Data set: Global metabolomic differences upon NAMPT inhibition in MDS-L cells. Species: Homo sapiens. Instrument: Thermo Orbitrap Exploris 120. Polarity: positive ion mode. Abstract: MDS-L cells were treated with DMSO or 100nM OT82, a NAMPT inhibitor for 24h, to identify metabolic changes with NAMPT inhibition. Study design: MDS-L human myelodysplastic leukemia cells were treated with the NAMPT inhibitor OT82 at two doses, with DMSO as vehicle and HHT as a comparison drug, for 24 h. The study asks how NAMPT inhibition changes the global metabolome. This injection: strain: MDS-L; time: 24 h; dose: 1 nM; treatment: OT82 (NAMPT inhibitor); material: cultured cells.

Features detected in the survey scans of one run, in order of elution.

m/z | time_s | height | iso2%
680.348 | 157 | 4.6e4 | -
696.342 | 157 | 4.3e4 | -
972.481 | 157 | 4.3e4 | -
584.474 | 157 | 4.1e4 | -
80.037 | 157 | 2.5e5 | -
540.447 | 157 | 8.8e4 | -
203.143 | 157 | 3.0e4 | -
121.966 | 158 | 1.5e5 | -
496.421 | 158 | 2.1e5 | -
239.149 | 158 | 2.9e4 | -
113.071 | 159 | 4.1e5 | -
548.301 | 159 | 3.6e5 | 7
85.076 | 159 | 2.7e5 | -
452.395 | 159 | 2.7e5 | -
83.060 | 159 | 2.1e5 | -
99.055 | 159 | 2.1e5 | -
163.098 | 159 | 9.4e4 | -
123.079 | 159 | 8.5e4 | -
574.317 | 159 | 7.1e4 | -
155.129 | 159 | 6.5e4 | -
111.092 | 159 | 6.0e4 | -
179.093 | 159 | 5.5e4 | -
176.106 | 159 | 4.8e4 | -
169.145 | 159 | 4.5e4 | -
407.337 | 159 | 3.1e4 | -
202.109 | 159 | 2.8e4 | -
610.317 | 159 | 2.8e4 | -
70.065 | 159 | 2.8e4 | -
531.274 | 159 | 2.8e5 | 7
569.230 | 159 | 2.1e5 | -
604.364 | 159 | 6.6e4 | -
111.020 | 159 | 2.1e5 | -
494.841 | 159 | 2.9e4 | -
363.311 | 160 | 1.4e5 | -
103.956 | 160 | 8.5e4 | -
151.096 | 160 | 3.6e4 | -
195.123 | 160 | 3.2e4 | -
427.246 | 160 | 1.7e5 | -
336.311 | 160 | 1.2e5 | -
407.277 | 160 | 3.4e4 | -
510.277 | 160 | 2.7e4 | -
364.342 | 160 | 4.1e5 | 3
450.322 | 160 | 9.4e4 | -
110.521 | 160 | 4.2e4 | -
270.978 | 161 | 4.3e4 | -
450.815 | 161 | 4.0e4 | -
472.828 | 161 | 2.9e4 | -
428.802 | 161 | 3.6e4 | -
856.208 | 161 | 3.4e4 | -
453.293 | 161 | 2.7e4 | -
431.280 | 161 | 3.2e4 | -
99.055 | 162 | 3.5e5 | -
123.079 | 162 | 8.8e4 | -
429.261 | 162 | 5.1e4 | -
111.092 | 162 | 7.7e4 | -
153.113 | 163 | 4.7e4 | -
118.086 | 163 | 9.3e4 | -
319.284 | 163 | 5.1e4 | -
784.583 | 163 | 3.0e4 | -
126.103 | 163 | 8.3e4 | -
112.087 | 163 | 6.2e4 | -
98.071 | 163 | 5.8e4 | -
96.068 | 163 | 5.1e4 | -
746.567 | 163 | 4.3e4 | -
855.207 | 163 | 4.2e4 | -
167.129 | 163 | 3.6e4 | -
101.035 | 163 | 3.4e4 | -
114.103 | 163 | 2.8e4 | -
140.118 | 163 | 2.8e4 | -
857.206 | 163 | 2.7e4 | -
702.537 | 163 | 6.9e4 | -
707.492 | 163 | 4.4e4 | -
751.518 | 163 | 3.4e4 | -
110.522 | 164 | 5.3e4 | -
297.240 | 164 | 2.1e5 | -
376.319 | 164 | 8.7e4 | -
336.326 | 164 | 2.9e4 | -
407.277 | 164 | 3.0e4 | -
659.514 | 164 | 6.4e4 | -
83.061 | 165 | 3.3e5 | -
663.466 | 165 | 9.3e4 | -
74.060 | 165 | 3.0e4 | -
619.440 | 165 | 1.6e5 | -
427.246 | 165 | 7.1e4 | -
450.321 | 165 | 5.0e4 | -
614.484 | 165 | 2.7e5 | -
658.511 | 165 | 1.7e5 | -
620.443 | 166 | 5.5e4 | -
615.488 | 166 | 9.4e4 | -
352.321 | 166 | 3.4e4 | -
598.490 | 166 | 3.1e4 | -
570.458 | 167 | 3.8e5 | 7
374.303 | 167 | 1.1e5 | -
397.379 | 167 | 2.7e4 | -
576.332 | 167 | 1.3e5 | 10
553.257 | 167 | 1.3e5 | 7
484.412 | 167 | 2.8e4 | -
526.432 | 167 | 4.9e5 | 6
575.413 | 167 | 2.3e5 | -
121.966 | 167 | 1.6e5 | -
554.463 | 167 | 5.1e4 | -
584.314 | 167 | 2.8e4 | -
531.387 | 168 | 3.4e5 | 6
466.410 | 168 | 2.4e5 | -
510.437 | 168 | 1.5e5 | -
343.787 | 168 | 2.8e4 | -
338.342 | 168 | 4.4e5 | -
377.326 | 168 | 1.4e5 | -
195.123 | 168 | 3.8e4 | -
299.110 | 168 | 3.4e4 | -
83.061 | 168 | 3.8e5 | -
123.079 | 168 | 1.4e5 | -
140.082 | 168 | 1.1e5 | -
425.287 | 168 | 8.6e4 | -
97.076 | 168 | 8.6e4 | -
110.071 | 168 | 7.4e4 | -
107.061 | 168 | 7.1e4 | -
140.068 | 168 | 6.7e4 | -
95.061 | 168 | 6.1e4 | -
101.035 | 168 | 5.1e4 | -
108.068 | 168 | 4.5e4 | -
448.364 | 168 | 3.4e4 | -
149.082 | 168 | 3.3e4 | -
121.064 | 168 | 2.9e4 | -
122.071 | 169 | 5.2e4 | -
110.522 | 169 | 4.8e4 | -
161.082 | 169 | 3.4e4 | -
160.074 | 169 | 3.0e4 | -
128.118 | 169 | 2.5e5 | -
311.256 | 169 | 2.2e5 | -
111.092 | 169 | 1.3e5 | -
113.107 | 169 | 9.1e4 | -
151.096 | 169 | 4.6e4 | -
179.093 | 169 | 4.3e4 | -
138.103 | 169 | 4.2e4 | -
136.087 | 169 | 4.2e4 | -
70.065 | 169 | 4.0e4 | -
125.107 | 169 | 3.5e4 | -
440.385 | 169 | 2.6e4 | -
152.118 | 170 | 3.0e4 | -
114.103 | 170 | 3.9e4 | -
169.145 | 170 | 3.7e4 | -
176.106 | 170 | 2.9e4 | -
87.092 | 170 | 3.3e5 | -
350.327 | 170 | 2.3e5 | -
126.103 | 170 | 1.6e5 | -
112.087 | 170 | 1.1e5 | -
153.113 | 170 | 7.9e4 | -
333.300 | 170 | 6.2e4 | -
155.129 | 170 | 5.2e4 | -
167.129 | 170 | 4.5e4 | -
140.118 | 170 | 4.1e4 | -
154.134 | 170 | 3.2e4 | -
101.108 | 170 | 3.1e4 | -
582.208 | 171 | 3.2e5 | 24
554.176 | 171 | 2.1e5 | 25
575.106 | 171 | 1.1e5 | 35
371.101 | 171 | 6.9e4 | -
450.379 | 171 | 3.8e4 | -
429.261 | 171 | 3.7e4 | -
145.170 | 172 | 1.2e5 | -
85.076 | 173 | 4.7e5 | -
83.061 | 173 | 3.2e5 | -
99.055 | 173 | 3.0e5 | -
87.092 | 173 | 2.3e5 | -
111.092 | 173 | 1.1e5 | -
502.293 | 173 | 3.8e4 | -
460.415 | 173 | 2.7e4 | -
465.371 | 173 | 7.9e4 | -
488.447 | 174 | 8.6e4 | -
99.055 | 174 | 2.0e5 | -
147.984 | 174 | 8.5e4 | -
111.020 | 174 | 1.7e5 | -
123.964 | 175 | 9.7e4 | -
105.954 | 175 | 4.7e4 | -
672.526 | 176 | 4.1e4 | -
99.055 | 176 | 3.2e5 | -
103.956 | 176 | 8.1e4 | -
97.076 | 176 | 6.8e4 | -
628.500 | 176 | 6.3e4 | -
633.455 | 176 | 3.6e4 | -
585.477 | 177 | 3.1e4 | -
99.055 | 177 | 2.5e5 | -
584.474 | 177 | 9.6e4 | -
589.429 | 177 | 6.7e4 | -
540.447 | 178 | 1.6e5 | -
110.522 | 178 | 6.1e4 | -
545.403 | 178 | 1.1e5 | -
682.400 | 178 | 6.0e4 | -
659.324 | 178 | 4.2e4 | -
497.424 | 178 | 4.5e4 | -
256.264 | 178 | 2.9e4 | -
169.145 | 178 | 3.2e4 | -
501.377 | 179 | 1.8e5 | -
145.170 | 179 | 1.4e5 | -
179.093 | 179 | 4.5e4 | -
524.453 | 179 | 3.9e4 | -
103.956 | 179 | 7.1e4 | -
457.350 | 179 | 3.4e5 | -
496.421 | 179 | 1.6e5 | -
480.426 | 179 | 5.3e4 | -
413.324 | 180 | 3.2e5 | 4
408.368 | 180 | 1.8e5 | -
452.395 | 180 | 1.3e5 | -
391.342 | 180 | 3.0e4 | -
436.400 | 180 | 1.5e5 | -
392.374 | 180 | 2.4e5 | -
364.342 | 180 | 9.9e4 | -
369.298 | 181 | 4.0e5 | -
325.271 | 181 | 1.0e5 | -
99.055 | 182 | 3.0e5 | -
128.118 | 182 | 1.7e5 | -
111.092 | 182 | 9.2e4 | -
179.093 | 182 | 5.0e4 | -
111.020 | 183 | 1.3e5 | -
85.076 | 183 | 3.4e5 | -
83.061 | 183 | 2.3e5 | -
107.061 | 183 | 4.7e4 | -
101.035 | 183 | 3.6e4 | -
700.314 | 184 | 7.5e4 | 12
659.288 | 184 | 8.2e4 | -
110.522 | 184 | 5.1e4 | -
682.364 | 184 | 4.6e4 | -
113.071 | 185 | 4.2e5 | -
99.055 | 185 | 4.0e5 | -
83.061 | 185 | 3.4e5 | -
123.079 | 185 | 1.2e5 | -
140.082 | 185 | 1.0e5 | -
126.103 | 185 | 9.7e4 | -
110.071 | 185 | 7.3e4 | -
97.076 | 185 | 7.1e4 | -
95.061 | 185 | 5.6e4 | -
98.071 | 185 | 5.5e4 | -
107.061 | 185 | 4.0e4 | -
138.103 | 185 | 3.8e4 | -
101.035 | 185 | 3.6e4 | -
176.106 | 185 | 3.2e4 | -
136.087 | 185 | 2.9e4 | -
89.507 | 185 | 1.3e5 | -
112.087 | 185 | 5.8e4 | -
161.082 | 185 | 3.7e4 | -
408.309 | 186 | 1.4e5 | -
376.319 | 186 | 4.7e4 | -
226.180 | 186 | 4.1e4 | -
431.384 | 186 | 4.6e4 | -
99.055 | 186 | 3.3e5 | -
103.956 | 187 | 7.9e4 | -
111.020 | 188 | 1.1e5 | -
99.055 | 188 | 3.6e5 | -
85.076 | 188 | 3.4e5 | -
83.061 | 188 | 2.5e5 | -
128.118 | 188 | 1.5e5 | -
111.092 | 188 | 8.2e4 | -
153.113 | 188 | 5.4e4 | -
96.068 | 188 | 3.9e4 | -
111.020 | 189 | 1.1e5 | -
145.170 | 189 | 1.2e5 | -
408.309 | 189 | 5.8e4 | -
228.196 | 190 | 3.2e4 | -
431.385 | 190 | 2.7e4 | -
121.966 | 190 | 1.4e5 | -
111.092 | 192 | 9.8e4 | -
125.107 | 192 | 4.1e4 | -
99.055 | 193 | 4.0e5 | -
83.061 | 193 | 3.1e5 | -
123.079 | 193 | 1.2e5 | -
163.098 | 193 | 9.0e4 | -
97.076 | 193 | 7.8e4 | -
110.071 | 193 | 7.2e4 | -
153.113 | 193 | 5.7e4 | -
107.061 | 193 | 5.4e4 | -
179.093 | 193 | 5.4e4 | -
167.129 | 193 | 3.9e4 | -
111.020 | 193 | 1.3e5 | -
122.071 | 194 | 5.7e4 | -
99.055 | 194 | 3.7e5 | -
123.079 | 194 | 1.5e5 | -
163.098 | 197 | 1.6e5 | -
107.061 | 197 | 8.1e4 | -
179.093 | 197 | 7.6e4 | -
161.082 | 197 | 6.8e4 | -
176.106 | 197 | 6.0e4 | -
149.082 | 197 | 5.2e4 | -
152.118 | 197 | 4.3e4 | -
202.109 | 197 | 3.9e4 | -
160.074 | 197 | 3.8e4 | -
177.113 | 197 | 3.0e4 | -
656.227 | 197 | 2.2e5 | 34
628.195 | 197 | 1.4e5 | 31
649.125 | 197 | 9.0e4 | 42
87.092 | 198 | 4.4e5 | -
128.118 | 198 | 4.0e5 | -
126.103 | 198 | 2.4e5 | -
123.079 | 198 | 2.3e5 | -
140.082 | 198 | 2.1e5 | -
163.098 | 198 | 1.8e5 | -
111.092 | 198 | 1.8e5 | -
110.071 | 198 | 1.6e5 | -
112.087 | 198 | 1.6e5 | -
98.071 | 198 | 1.5e5 | -
97.076 | 198 | 1.5e5 | -
113.107 | 198 | 1.4e5 | -
153.113 | 198 | 1.1e5 | -
99.092 | 198 | 9.9e4 | -
95.061 | 198 | 9.0e4 | -
122.071 | 198 | 8.8e4 | -
96.068 | 198 | 7.5e4 | -
167.129 | 198 | 7.1e4 | -
114.103 | 198 | 6.2e4 | -
131.082 | 198 | 6.2e4 | -
136.087 | 198 | 6.1e4 | -
138.103 | 198 | 5.8e4 | -
108.068 | 198 | 5.8e4 | -
101.035 | 198 | 5.7e4 | -
140.118 | 198 | 5.2e4 | -
148.087 | 198 | 4.9e4 | -
151.098 | 198 | 4.8e4 | -
125.090 | 198 | 4.3e4 | -
142.134 | 198 | 4.2e4 | -
101.108 | 198 | 4.2e4 | -
70.065 | 198 | 4.1e4 | -
109.076 | 198 | 3.8e4 | -
129.066 | 198 | 3.6e4 | -
135.079 | 198 | 3.5e4 | -
194.140 | 198 | 3.3e4 | -
130.134 | 198 | 3.3e4 | -
121.064 | 198 | 2.9e4 | -
138.066 | 198 | 2.6e4 | -
87.092 | 200 | 3.9e5 | -
128.118 | 200 | 3.0e5 | -
126.103 | 200 | 1.7e5 | -
97.076 | 200 | 1.5e5 | -
96.068 | 200 | 8.1e4 | -
138.103 | 200 | 6.2e4 | -
83.061 | 201 | 4.5e5 | -
87.092 | 201 | 3.8e5 | -
128.118 | 201 | 3.0e5 | -
123.079 | 201 | 2.1e5 | -
126.103 | 201 | 1.9e5 | -
111.092 | 201 | 1.8e5 | -
97.076 | 201 | 1.4e5 | -
163.098 | 201 | 1.4e5 | -
112.087 | 201 | 1.4e5 | -
113.107 | 201 | 1.3e5 | -
111.020 | 201 | 1.1e5 | -
153.113 | 201 | 1.1e5 | -
99.092 | 201 | 9.2e4 | -
167.129 | 201 | 7.2e4 | -
155.129 | 201 | 6.3e4 | -
114.103 | 201 | 6.1e4 | -
136.087 | 201 | 5.5e4 | -
169.145 | 201 | 5.5e4 | -
138.103 | 201 | 5.4e4 | -
140.118 | 201 | 4.8e4 | -
101.108 | 201 | 4.4e4 | -
125.107 | 201 | 4.4e4 | -
149.082 | 201 | 4.4e4 | -
151.098 | 201 | 4.3e4 | -
154.134 | 201 | 4.0e4 | -
181.145 | 201 | 3.7e4 | -
196.156 | 201 | 3.0e4 | -
121.064 | 201 | 2.9e4 | -
179.129 | 201 | 2.8e4 | -
129.066 | 201 | 2.8e4 | -
174.090 | 201 | 2.7e4 | -
675.424 | 202 | 3.4e4 | -
110.522 | 202 | 3.1e4 | -
111.092 | 202 | 1.2e5 | -
97.076 | 202 | 1.0e5 | -
95.061 | 202 | 5.3e4 | -
698.500 | 203 | 6.9e4 | 11
112.087 | 203 | 9.1e4 | -
103.956 | 203 | 7.9e4 | -
107.061 | 203 | 7.0e4 | -
155.129 | 203 | 4.9e4 | -
169.145 | 203 | 3.9e4 | -
174.090 | 203 | 3.0e4 | -
202.109 | 203 | 3.0e4 | -
123.964 | 203 | 7.9e4 | -
110.522 | 204 | 3.1e4 | -
147.984 | 205 | 7.7e4 | -
99.055 | 205 | 4.7e5 | -
83.061 | 205 | 4.2e5 | -
126.103 | 205 | 1.3e5 | -
112.087 | 205 | 9.4e4 | -
110.071 | 205 | 8.3e4 | -
151.098 | 205 | 3.6e4 | -
103.956 | 205 | 7.7e4 | -
110.522 | 207 | 3.3e4 | -
638.338 | 208 | 3.7e5 | 9
621.311 | 208 | 2.0e5 | 9
684.319 | 208 | 1.7e5 | 9
111.020 | 208 | 1.2e5 | -
694.400 | 208 | 9.4e4 | 8
659.267 | 208 | 7.9e4 | -
711.281 | 208 | 4.4e4 | -
87.092 | 209 | 3.9e5 | -
128.118 | 209 | 3.1e5 | -
126.103 | 209 | 1.8e5 | -
107.061 | 209 | 1.3e5 | -
